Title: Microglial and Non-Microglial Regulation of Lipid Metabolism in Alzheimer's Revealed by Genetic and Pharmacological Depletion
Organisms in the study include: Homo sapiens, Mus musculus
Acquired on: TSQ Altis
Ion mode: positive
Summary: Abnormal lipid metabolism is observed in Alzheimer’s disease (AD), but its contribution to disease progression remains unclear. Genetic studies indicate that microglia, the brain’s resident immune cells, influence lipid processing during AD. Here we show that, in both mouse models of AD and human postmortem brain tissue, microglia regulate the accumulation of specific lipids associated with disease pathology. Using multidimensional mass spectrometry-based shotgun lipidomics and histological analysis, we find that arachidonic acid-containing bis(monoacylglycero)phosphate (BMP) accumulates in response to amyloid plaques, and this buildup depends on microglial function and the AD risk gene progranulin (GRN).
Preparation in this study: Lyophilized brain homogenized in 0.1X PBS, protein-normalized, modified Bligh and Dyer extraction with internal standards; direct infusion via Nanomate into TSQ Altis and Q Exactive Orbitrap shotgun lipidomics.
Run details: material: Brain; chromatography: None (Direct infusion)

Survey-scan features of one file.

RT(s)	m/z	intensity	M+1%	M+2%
3	902.9	3.2e5	-	-
3	906.2	3.9e5	-	-
3	578.6	3.7e5	-	-
4	858.7	4.0e5	-	-
4	978.9	3.1e5	-	-
5	577.6	4.5e5	-	-
5	621.8	4.4e5	-	-
5	928.8	4.0e5	-	-
5	837.2	4.4e5	-	-
5	920.1	3.6e5	-	-
5	973.1	3.4e5	-	-
6	982.1	3.8e5	-	-
6	731.1	3.7e5	-	-
6	883.3	3.6e5	-	-
6	610.0	4.3e5	-	-
6	856.7	4.3e5	-	-
7	578.9	4.3e5	-	-
7	819.2	4.0e5	-	-
7	922.0	3.6e5	-	-
7	656.7	3.3e5	-	-
7	832.8	4.1e5	-	-
7	636.8	4.0e5	-	-
7	998.5	3.4e5	-	-
8	580.7	4.2e5	-	-
8	983.7	3.2e5	-	-
8	688.0	4.3e5	-	-
8	704.7	3.9e5	-	-
9	961.3	4.5e5	-	-
9	955.3	3.9e5	-	-
9	742.9	4.5e5	-	-
9	853.1	4.4e5	-	-
9	958.5	4.1e5	-	-
9	504.1	3.9e5	-	-
10	689.7	4.6e5	-	-
10	950.6	4.4e5	-	-
10	920.6	4.2e5	-	-
10	917.6	4.0e5	-	-
10	887.6	3.9e5	-	-
10	977.9	4.0e5	-	-
10	909.8	3.5e5	-	-
